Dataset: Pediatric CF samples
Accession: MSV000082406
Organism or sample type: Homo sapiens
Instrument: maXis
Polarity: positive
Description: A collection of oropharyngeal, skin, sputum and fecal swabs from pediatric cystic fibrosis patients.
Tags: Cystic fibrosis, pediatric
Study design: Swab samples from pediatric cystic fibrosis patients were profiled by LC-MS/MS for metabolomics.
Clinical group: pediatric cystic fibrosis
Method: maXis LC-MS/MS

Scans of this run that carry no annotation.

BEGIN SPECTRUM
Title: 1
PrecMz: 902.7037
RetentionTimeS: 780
mass/charge	rel. int.
902.698	999
899.726	419
900.280	274
430.914	228
900.741	214
226.952	213
221.152	210
283.253	196
311.304	183
685.526	181
840.645	177
95.044	172
750.664	166
900.646	166
END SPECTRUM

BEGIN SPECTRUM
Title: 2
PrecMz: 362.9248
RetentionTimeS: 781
mass/charge	rel. int.
105.030	999
163.072	852
164.076	358
243.100	180
90.971	156
106.032	122
361.217	100
226.948	96
145.022	78
361.187	77
261.149	57
77.032	52
299.221	48
361.367	47
END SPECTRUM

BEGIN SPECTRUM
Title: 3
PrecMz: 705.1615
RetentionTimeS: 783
mass/charge	rel. int.
365.133	999
175.129	228
233.173	227
505.332	189
157.118	169
389.253	157
679.456	156
117.088	154
447.291	153
467.303	146
366.136	135
186.120	134
563.376	134
621.420	132
END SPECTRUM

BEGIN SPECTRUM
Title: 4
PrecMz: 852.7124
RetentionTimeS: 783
mass/charge	rel. int.
283.261	999
852.710	319
284.262	201
127.144	111
849.684	109
175.129	47
337.113	46
331.250	43
END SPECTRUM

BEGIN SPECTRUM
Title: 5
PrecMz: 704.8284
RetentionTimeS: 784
mass/charge	rel. int.
365.134	999
447.291	210
117.087	209
233.172	189
175.129	188
621.416	168
505.331	164
563.374	162
679.459	160
215.143	137
467.310	125
389.252	119
366.136	116
186.121	116
END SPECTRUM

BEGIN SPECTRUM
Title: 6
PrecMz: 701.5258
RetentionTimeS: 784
mass/charge	rel. int.
117.087	999
447.293	731
233.170	714
389.249	659
175.130	649
157.118	614
563.372	511
679.458	482
621.420	476
505.333	473
291.215	464
186.121	334
467.312	291
115.073	272
END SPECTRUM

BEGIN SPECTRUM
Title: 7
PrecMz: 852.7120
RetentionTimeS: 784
mass/charge	rel. int.
283.260	999
284.263	242
852.702	182
849.690	76
850.692	59
849.644	41
END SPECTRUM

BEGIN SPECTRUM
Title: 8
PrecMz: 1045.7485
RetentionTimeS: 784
mass/charge	rel. int.
1045.744	999
1043.278	463
1043.783	373
175.128	326
1042.763	279
244.163	254
157.120	231
117.085	226
233.174	198
273.187	194
679.459	182
702.885	152
215.142	148
291.215	147
END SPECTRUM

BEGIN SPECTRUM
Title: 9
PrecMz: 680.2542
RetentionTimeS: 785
mass/charge	rel. int.
365.134	999
337.102	455
366.138	188
338.105	91
END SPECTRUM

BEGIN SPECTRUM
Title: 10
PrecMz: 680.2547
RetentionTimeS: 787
mass/charge	rel. int.
365.134	999
337.103	450
366.138	234
338.104	81
END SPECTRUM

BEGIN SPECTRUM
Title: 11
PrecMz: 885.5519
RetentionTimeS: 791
mass/charge	rel. int.
283.017	999
885.546	588
883.685	237
625.509	183
627.535	173
604.542	146
216.919	138
226.950	124
881.668	119
605.537	118
624.513	110
603.538	106
360.023	104
338.112	94
END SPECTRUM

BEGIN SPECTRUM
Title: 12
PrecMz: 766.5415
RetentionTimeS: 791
mass/charge	rel. int.
184.069	999
283.263	168
625.520	165
226.946	158
164.006	150
185.076	131
766.535	125
627.538	118
117.087	88
724.488	75
267.274	66
362.931	64
171.113	61
493.044	59
END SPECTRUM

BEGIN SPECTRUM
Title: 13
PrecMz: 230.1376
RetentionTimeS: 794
mass/charge	rel. int.
124.083	999
107.057	369
148.084	367
149.073	249
230.140	230
172.083	217
189.105	175
213.120	104
155.055	100
131.057	78
185.100	77
108.047	75
160.101	75
150.097	69
END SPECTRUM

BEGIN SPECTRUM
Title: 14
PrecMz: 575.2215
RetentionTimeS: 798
mass/charge	rel. int.
337.103	999
365.135	491
261.107	351
338.103	213
300.890	57
262.119	56
261.142	53
366.136	43
END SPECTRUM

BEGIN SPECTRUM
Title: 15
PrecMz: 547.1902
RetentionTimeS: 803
mass/charge	rel. int.
337.103	999
338.107	163
233.077	130
END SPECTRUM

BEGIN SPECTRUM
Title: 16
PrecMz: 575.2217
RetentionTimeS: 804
mass/charge	rel. int.
337.102	999
365.133	548
261.104	453
338.104	208
233.077	148
366.140	69
292.860	58
232.988	50
464.790	49
428.093	47
186.927	47
483.809	45
204.933	42
END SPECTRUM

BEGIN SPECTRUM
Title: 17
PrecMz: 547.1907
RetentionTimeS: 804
mass/charge	rel. int.
337.103	999
338.102	179
233.073	141
END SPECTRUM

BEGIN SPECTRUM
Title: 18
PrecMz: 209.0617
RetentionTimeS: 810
mass/charge	rel. int.
105.029	999
199.041	310
181.033	140
149.054	130
178.994	109
124.084	104
167.055	98
150.960	89
190.958	87
90.997	84
101.018	81
200.116	79
180.000	78
185.004	78
END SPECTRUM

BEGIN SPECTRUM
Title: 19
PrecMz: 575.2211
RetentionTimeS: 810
mass/charge	rel. int.
337.102	999
365.133	993
261.108	407
338.105	376
366.137	219
427.102	101
265.136	76
250.939	73
427.458	70
202.887	68
313.204	64
471.243	57
498.241	57
233.080	53
END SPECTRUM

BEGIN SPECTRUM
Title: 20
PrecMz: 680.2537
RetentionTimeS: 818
mass/charge	rel. int.
365.134	999
337.102	550
366.138	216
338.103	83
END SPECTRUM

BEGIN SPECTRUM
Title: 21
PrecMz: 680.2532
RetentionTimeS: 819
mass/charge	rel. int.
365.134	999
337.103	454
366.137	222
338.106	97
END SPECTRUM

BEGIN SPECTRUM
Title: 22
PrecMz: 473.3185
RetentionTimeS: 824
mass/charge	rel. int.
473.317	999
200.060	517
149.056	270
202.059	222
261.110	216
337.112	201
233.077	153
150.008	141
105.030	117
283.023	96
267.115	87
201.064	84
199.054	81
149.000	68
END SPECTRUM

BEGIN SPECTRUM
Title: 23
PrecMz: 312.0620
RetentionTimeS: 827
mass/charge	rel. int.
105.028	999
149.056	868
215.022	119
145.898	63
256.862	62
104.079	60
197.126	59
151.064	57
238.878	54
126.963	52
109.096	52
149.150	49
200.986	49
77.034	48
END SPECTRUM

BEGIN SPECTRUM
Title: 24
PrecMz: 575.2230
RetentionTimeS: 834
mass/charge	rel. int.
337.104	999
365.135	698
261.109	586
233.073	132
366.148	118
338.105	118
337.064	104
367.136	88
243.095	85
339.114	81
262.111	75
214.923	66
464.101	66
365.216	60
END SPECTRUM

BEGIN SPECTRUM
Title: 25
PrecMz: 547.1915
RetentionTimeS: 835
mass/charge	rel. int.
337.102	999
338.111	194
233.074	136
149.057	49
END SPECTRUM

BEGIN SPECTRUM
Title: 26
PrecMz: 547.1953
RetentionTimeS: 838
mass/charge	rel. int.
337.101	999
338.106	173
233.074	126
339.114	63
215.016	47
234.080	40
END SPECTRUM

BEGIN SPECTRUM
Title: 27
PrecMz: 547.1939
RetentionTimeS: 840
mass/charge	rel. int.
337.103	999
338.107	195
233.075	190
END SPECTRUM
